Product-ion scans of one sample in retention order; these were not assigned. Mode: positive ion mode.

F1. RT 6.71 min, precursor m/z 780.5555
<mz>184.0525 780.5541 146.9576 597.4852 721.4792 722.4933 575.5033 598.4875 207.9792 599.4980 576.5034 86.0652 723.5174 185.0558</mz>
<intensity>100 32 27 27 22 10 10 10 7 7 5 4 4 4</intensity>

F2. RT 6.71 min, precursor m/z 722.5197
<mz>722.5207 599.5033 621.4846 622.4861 600.5059 719.4648 120.9392 601.5146 720.4645 578.5200 263.2229 623.4872 439.2146 95.0555</mz>
<intensity>100 14 12 6 6 5 3 3 2 2 2 2 2 1</intensity>

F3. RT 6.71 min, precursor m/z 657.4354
<mz>657.4344 321.1563 377.1855 322.1604 378.1891 337.2646 220.1513 321.2354 655.4495 359.2082</mz>
<intensity>100 15 5 3 1 1 1 1 1 1</intensity>

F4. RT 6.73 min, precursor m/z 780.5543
<mz>184.0525 146.9578 780.5554 597.4851 721.4816 575.5023 598.4880 722.4849 207.9790 599.4995 86.0645 576.5060 185.0561 723.4870</mz>
<intensity>100 36 35 33 27 15 13 10 7 7 6 5 5 3</intensity>

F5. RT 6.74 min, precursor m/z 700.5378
<mz>599.5032 600.5061 575.5023 321.2303 337.2633 263.2244 601.5167 276.2518 576.5104 698.5712 147.0921 502.4580 245.2102 277.2562</mz>
<intensity>100 53 30 24 22 22 20 17 14 10 9 9 9 9</intensity>

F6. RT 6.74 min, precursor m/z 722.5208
<mz>599.5038 621.4841 622.4879 600.5046 719.4629 120.9390 578.5206 720.4720 722.5167 601.5156 623.4959 263.2233 337.2664 81.0374</mz>
<intensity>100 89 43 40 31 24 24 21 20 17 17 13 10 8</intensity>

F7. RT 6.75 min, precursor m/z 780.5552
<mz>184.0524 146.9573 780.5543 597.4841 721.4799 575.5028 598.4894 722.4807 207.9792 599.4969 86.0648 185.0553 576.5042 723.4897</mz>
<intensity>100 39 36 27 23 14 11 10 7 6 5 5 4 3</intensity>

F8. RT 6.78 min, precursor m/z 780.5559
<mz>184.0526 146.9572 780.5555 597.4849 721.4799 575.5030 598.4877 722.4858 207.9796 185.0555 576.5046 599.5016 86.0649 723.4924</mz>
<intensity>100 33 30 24 19 10 10 10 6 5 5 4 4 2</intensity>

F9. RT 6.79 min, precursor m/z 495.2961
<mz>495.2971 337.2635 154.9871 123.0907 161.1107 493.2321 105.0408 263.2187 493.2930 493.3770 223.0780 140.0457 181.0628 451.2046</mz>
<intensity>100 20 11 6 5 5 5 4 4 4 3 3 3 3</intensity>

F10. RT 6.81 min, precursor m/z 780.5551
<mz>184.0526 780.5552 146.9573 597.4853 721.4794 575.5030 722.4845 598.4893 185.0562 207.9798 576.5082 86.0648 599.4959</mz>
<intensity>100 27 25 25 18 9 9 8 5 4 4 4 4</intensity>

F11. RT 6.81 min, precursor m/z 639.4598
<mz>319.2126 343.2147 321.2310 320.2158 344.2170 322.2341 301.2027 179.1211</mz>
<intensity>100 75 39 24 17 9 6 4</intensity>

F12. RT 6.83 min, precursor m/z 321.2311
<mz>179.1218 321.2314 123.0535 180.1248 265.1646 109.0362 135.0555 193.1380 303.2203</mz>
<intensity>100 20 19 10 8 7 4 3 2</intensity>

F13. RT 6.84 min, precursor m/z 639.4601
<mz>319.2132 343.2143 321.2309 320.2162 344.2172 322.2357 301.2016 179.1220</mz>
<intensity>100 62 30 22 15 7 5 2</intensity>

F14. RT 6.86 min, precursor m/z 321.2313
<mz>179.1219 123.0534 265.1648 321.2307 109.0359 180.1262 135.0549 124.0572 137.0697 266.1680 95.0553 303.2188 247.1536 149.0729</mz>
<intensity>100 79 56 46 16 13 12 8 7 6 6 6 4 4</intensity>

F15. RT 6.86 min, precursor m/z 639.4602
<mz>319.2132 343.2140 321.2307 320.2167 301.2005 344.2196 322.2353</mz>
<intensity>100 35 27 26 9 8 4</intensity>

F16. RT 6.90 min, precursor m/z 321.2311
<mz>179.1217 123.0535 321.2309 265.1643 180.1249 109.0374 193.1394 135.0557 124.0571 137.0706 107.0576 95.0549 81.0379 121.0732</mz>
<intensity>100 33 26 25 11 5 4 4 3 3 3 3 3 3</intensity>

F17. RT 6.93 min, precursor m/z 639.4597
<mz>317.1966 319.2126 321.2295 343.2159 318.2001 320.2175 359.2103 322.2355 344.2169 341.1992 140.0455 360.2121 639.4672 211.0774</mz>
<intensity>100 68 45 41 26 16 15 11 10 9 3 3 3 3</intensity>

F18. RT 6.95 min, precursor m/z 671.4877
<mz>671.4869 335.2086 391.2365 575.5026 336.2150 393.2570 349.2255 337.2644 571.3948 576.5037 531.3588 669.4795 557.3787 669.3522</mz>
<intensity>100 6 4 2 2 2 1 1 1 1 1 1 1 1</intensity>

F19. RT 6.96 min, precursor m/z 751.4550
<mz>597.4893 635.4639 321.2318 184.0523 598.4899 653.4767 565.3848 337.2631 636.4651 663.3595 599.5007 717.4495 261.2070 619.4698</mz>
<intensity>100 89 53 48 38 35 31 29 28 24 22 22 22 19</intensity>

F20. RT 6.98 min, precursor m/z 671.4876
<mz>671.4861 393.2534 669.4702 335.2111 394.2602 391.2366 575.5001 336.2144 337.2273 337.2622 531.3643 321.2412 651.4637 319.2186</mz>
<intensity>100 24 14 8 5 4 4 3 3 3 2 2 2 2</intensity>

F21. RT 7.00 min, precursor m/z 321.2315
<mz>179.1217 123.0538 321.2310 265.1649 180.1250 109.0364 135.0543 95.0545 124.0574 81.0370 93.0387 137.0693 266.1697 303.2182</mz>
<intensity>100 38 26 16 11 10 6 3 3 2 2 2 2 2</intensity>

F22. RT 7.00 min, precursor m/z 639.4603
<mz>319.2142 343.2144 321.2319 317.1973 320.2167 359.2097 341.1987 322.2345 344.2184 301.2003 639.4587 318.2029 637.3865 360.2135</mz>
<intensity>100 83 67 36 26 23 15 14 10 8 7 6 5 5</intensity>

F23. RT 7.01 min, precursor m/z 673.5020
<mz>673.5028 671.4860 670.4730 393.2577 575.4973 321.2331 576.5057 335.2057 319.2107 337.2592 351.2479 394.2647 671.4114 223.0780</mz>
<intensity>100 50 25 14 9 8 8 5 4 4 3 3 3 3</intensity>

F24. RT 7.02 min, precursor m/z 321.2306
<mz>179.1217 123.0524 265.1641 321.2299 135.0567 180.1233 105.0415 266.1718 319.1432 109.0371 161.1085 303.2181 319.1747 319.2866</mz>
<intensity>100 58 38 30 14 9 7 7 5 5 5 4 4 4</intensity>

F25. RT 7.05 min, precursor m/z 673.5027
<mz>673.5023 393.2549 671.4862 670.4787 533.4545 394.2564 575.5027 534.4568 576.5038 321.2291 351.2440 269.1219 303.2229 671.5621</mz>
<intensity>100 28 11 7 6 6 4 3 2 2 2 2 2 2</intensity>

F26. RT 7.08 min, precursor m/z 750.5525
<mz>750.5522 496.3197</mz>
<intensity>100 1</intensity>

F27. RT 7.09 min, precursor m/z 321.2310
<mz>179.1217 123.0542 321.2334 265.1649 109.0352 135.0561 180.1235 266.1685 107.0547 149.0715 124.0589 303.2190 95.0525 319.1602</mz>
<intensity>100 46 34 25 11 9 9 7 7 7 6 6 6 5</intensity>

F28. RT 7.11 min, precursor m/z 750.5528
<mz>750.5521 496.3200</mz>
<intensity>100 1</intensity>

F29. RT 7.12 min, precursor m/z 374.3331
<mz>374.3327 304.2516 234.1696 305.2517 164.0827 136.0829</mz>
<intensity>100 20 4 3 1 1</intensity>

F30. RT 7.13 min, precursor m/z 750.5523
<mz>750.5516 496.3213</mz>
<intensity>100 1</intensity>

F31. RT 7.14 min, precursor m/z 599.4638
<mz>599.4634 319.2137 105.0406 122.0699 320.2158 321.2188 106.0449 205.1381</mz>
<intensity>100 13 5 4 3 1 1 1</intensity>

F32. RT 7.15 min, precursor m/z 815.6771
<mz>750.5521 276.2547 184.0527 530.4891 548.5035 368.3078 710.5594 751.5560 277.2604 259.2281 272.2450 531.4940 549.5062 711.5595</mz>
<intensity>100 83 65 58 41 29 28 28 27 24 21 19 19 18</intensity>

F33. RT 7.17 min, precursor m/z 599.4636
<mz>599.4640 105.0405 319.2134 122.0686 317.1945 320.2148 181.0610 597.3206 195.0792 299.2891 597.4294 205.1378 318.1997 125.0618</mz>
<intensity>100 17 17 8 6 3 2 2 1 1 1 1 1 1</intensity>

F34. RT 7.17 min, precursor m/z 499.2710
<mz>499.2694 88.0812 123.0140 497.2603 105.0396 437.1776 497.3701 163.0535 457.2097 293.1523 295.1350 101.0284 119.0568 137.0343</mz>
<intensity>100 12 11 9 9 8 7 7 7 6 6 6 6 5</intensity>

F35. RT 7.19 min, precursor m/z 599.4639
<mz>599.4636 319.2126 317.1968 320.2155 105.0413 122.0695 195.0802 301.1998 597.4442</mz>
<intensity>100 14 2 2 2 2 1 1 1</intensity>

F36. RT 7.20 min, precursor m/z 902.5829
<mz>599.5035 600.5059 601.5120 188.0717 738.5504 220.0205 304.0676 902.5804 818.5382 739.5496 286.0540 819.5417 206.0839 152.0470</mz>
<intensity>100 46 11 8 5 5 5 4 3 3 3 3 3 3</intensity>

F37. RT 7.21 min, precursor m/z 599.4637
<mz>599.4631 319.2130 317.1971 105.0404 320.2184 597.4525 318.2031 122.0688 282.2635 197.0593 195.0814 303.2155 596.5900 153.0659</mz>
<intensity>100 12 7 4 4 3 2 1 1 1 1 1 1 1</intensity>

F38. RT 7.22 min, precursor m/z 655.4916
<mz>655.4916 319.2116 375.2426 621.4487 337.2649 376.2424 320.2201 282.2683 303.2206 299.2905 622.4480 341.2000</mz>
<intensity>100 3 2 1 1 1 1 1 1 1 1 1</intensity>

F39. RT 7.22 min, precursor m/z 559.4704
<mz>499.2693 500.2735 557.4847 105.0424 122.0682 81.0363 88.0808 197.0967 173.1098 279.2184 123.0151 197.0561 95.0537 237.0880</mz>
<intensity>100 63 50 36 33 26 26 25 23 23 23 23 22 22</intensity>

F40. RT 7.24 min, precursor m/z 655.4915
<mz>655.4913 319.2125 337.2621 375.2424 303.2194 282.2667 310.2978 320.2133 338.2657 376.2468 653.4682 359.2482</mz>
<intensity>100 5 2 2 2 1 1 1 1 1 1 1</intensity>

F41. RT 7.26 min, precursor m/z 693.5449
<mz>679.4932 597.4836 575.5023 680.4968 337.2623 335.2478 598.4897 599.5016 343.2122 120.9386 576.5074 163.1232 338.2647 261.2048</mz>
<intensity>100 30 30 30 19 14 12 11 10 10 9 9 8 8</intensity>

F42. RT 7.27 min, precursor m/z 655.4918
<mz>655.4895 653.4749 303.2198 282.2664 310.2991 337.2636 304.2230 319.2162 299.2911 565.5620 327.3278 179.1211 375.2398 105.0403</mz>
<intensity>100 42 32 11 9 8 7 6 6 5 4 3 3 3</intensity>

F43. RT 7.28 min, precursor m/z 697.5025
<mz>697.5026 679.4916 680.4948 343.2127 597.4854 575.5004 377.2545 599.5044 576.5050 598.4866 695.4629 681.4978 337.2593 600.5063</mz>
<intensity>100 60 21 20 17 13 10 9 8 8 6 6 5 4</intensity>

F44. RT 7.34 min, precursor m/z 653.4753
<mz>653.4764 310.2993 282.2666 565.5652 327.3240 299.2933 309.3138 281.2802 317.1987 566.5686 283.2651 328.3317 357.2321 300.2943</mz>
<intensity>100 44 41 31 27 27 23 17 17 15 11 10 9 6</intensity>

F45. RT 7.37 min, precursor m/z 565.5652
<mz>282.2654 310.2989 327.3258 299.2922 309.3155 281.2807 283.2681 311.2987 328.3313 565.5669 88.0798 300.2977 209.0612 181.0659</mz>
<intensity>100 95 27 21 19 18 17 15 6 6 5 4 3 2</intensity>

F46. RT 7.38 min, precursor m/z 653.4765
<mz>653.4772 310.2993 282.2661 299.2937 327.3249 565.5665 317.1966 309.3141 281.2814 566.5657 311.3036 300.2966 283.2720 318.2004</mz>
<intensity>100 30 30 20 17 17 14 10 10 9 8 5 5 5</intensity>

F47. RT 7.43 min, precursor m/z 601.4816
<mz>601.4786 319.2133 599.5052 320.2174 599.4576 122.0708 598.4464 341.1926 282.2678 105.0427 197.0623 599.4023 137.0324 289.1329</mz>
<intensity>100 12 4 3 3 3 2 2 2 2 1 1 1 1</intensity>

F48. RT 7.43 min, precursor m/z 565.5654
<mz>282.2652 310.2994 283.2677 311.3010 299.2914 281.2810 327.3269 309.3136 328.3280 563.3707 300.2943 123.0136 309.1721 317.2347</mz>
<intensity>100 82 22 22 21 20 19 19 8 4 4 4 3 3</intensity>

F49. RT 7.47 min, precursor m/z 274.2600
<mz>274.2600 256.2472 106.0541 105.0408 88.0439 204.0730 205.0807 257.2523</mz>
<intensity>100 31 9 8 7 6 6 5</intensity>

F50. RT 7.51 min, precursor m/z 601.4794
<mz>601.4783 319.2121 599.4875 122.0676 320.2190 88.0819 301.2004 123.0148 123.0540 137.0308 132.0755 121.0719 321.2223 317.2009</mz>
<intensity>100 22 3 3 2 2 2 2 1 1 1 1 1 1</intensity>

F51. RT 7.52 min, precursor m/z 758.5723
<mz>184.0525 276.2548 558.5201 599.4995 300.2775 758.5705 576.5324 559.5229 259.2269 277.2596 575.5004 600.5110 738.5933 396.3387</mz>
<intensity>100 28 11 10 7 7 6 6 6 6 5 5 5 5</intensity>

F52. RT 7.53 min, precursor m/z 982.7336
<mz>384.2220 385.2249 982.7328 778.5886 779.5823 286.2370 88.0808 386.2256 403.1866 817.3716 657.5112 899.7051 597.5396 575.5106</mz>
<intensity>100 22 20 9 4 4 4 3 3 3 3 2 2 2</intensity>

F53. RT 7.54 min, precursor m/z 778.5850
<mz>778.5852 184.0525 146.9579 597.4888 721.4803 598.4916 575.5043 185.0555</mz>
<intensity>100 5 2 1 1 1 1 1</intensity>

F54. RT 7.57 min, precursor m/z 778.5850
<mz>778.5847 184.0525 146.9569 597.4865 721.4786 575.5004</mz>
<intensity>100 4 1 1 1 1</intensity>

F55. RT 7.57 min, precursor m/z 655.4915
<mz>655.4919 319.2116 375.2426 299.2924 282.2662 565.5627 320.2172 337.2599 281.2790 311.3028 310.2984 283.2715 566.5610 327.3282</mz>
<intensity>100 7 4 2 2 2 1 1 1 1 1 1 1 1</intensity>

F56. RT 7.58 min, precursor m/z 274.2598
<mz>274.2599 256.2502 191.0646 254.2320 106.0587 70.0306 102.0614 257.2585 100.0205 205.0808</mz>
<intensity>100 17 11 10 7 5 5 4 4 4</intensity>

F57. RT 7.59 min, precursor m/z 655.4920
<mz>655.4921 319.2123 375.2414 282.2672 320.2150 310.2968 327.3249 337.2667 299.2933 565.5601 223.0751 105.0413 376.2448 317.1948</mz>
<intensity>100 13 8 4 4 4 3 3 3 2 2 1 1 1</intensity>

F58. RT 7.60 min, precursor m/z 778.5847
<mz>778.5842 184.0528 597.4847 146.9580 721.4838 575.5034 207.9802 598.4885 722.4854 88.0794 739.4323 759.4571 740.4380 123.0110</mz>
<intensity>100 70 18 13 13 11 8 5 5 4 4 3 3 2</intensity>

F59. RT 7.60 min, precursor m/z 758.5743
<mz>184.0526 276.2534 599.5040 758.5717 575.5030 185.0559 600.5070 558.5212 601.5175 277.2586 124.9734 576.5085 300.2773 603.5284</mz>
<intensity>100 12 11 10 7 4 4 4 4 3 3 3 3 3</intensity>

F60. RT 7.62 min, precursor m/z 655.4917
<mz>655.4911 375.2411 319.2129 327.3250 310.2987 282.2661 299.2942 281.2825 376.2445 320.2174 309.3091 334.2649 565.5689 317.1967</mz>
<intensity>100 16 14 8 7 7 5 5 4 4 4 3 3 3</intensity>

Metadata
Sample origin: Chlorophyllum rachodes
Acquired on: impact HD
Setting: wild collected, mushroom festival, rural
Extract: methanol
Material: mushroom fruiting body tissue
Study: Mount Pisgah Mushrooms 2019 Samples
Keywords: Mushrooms, Mount Pisgah
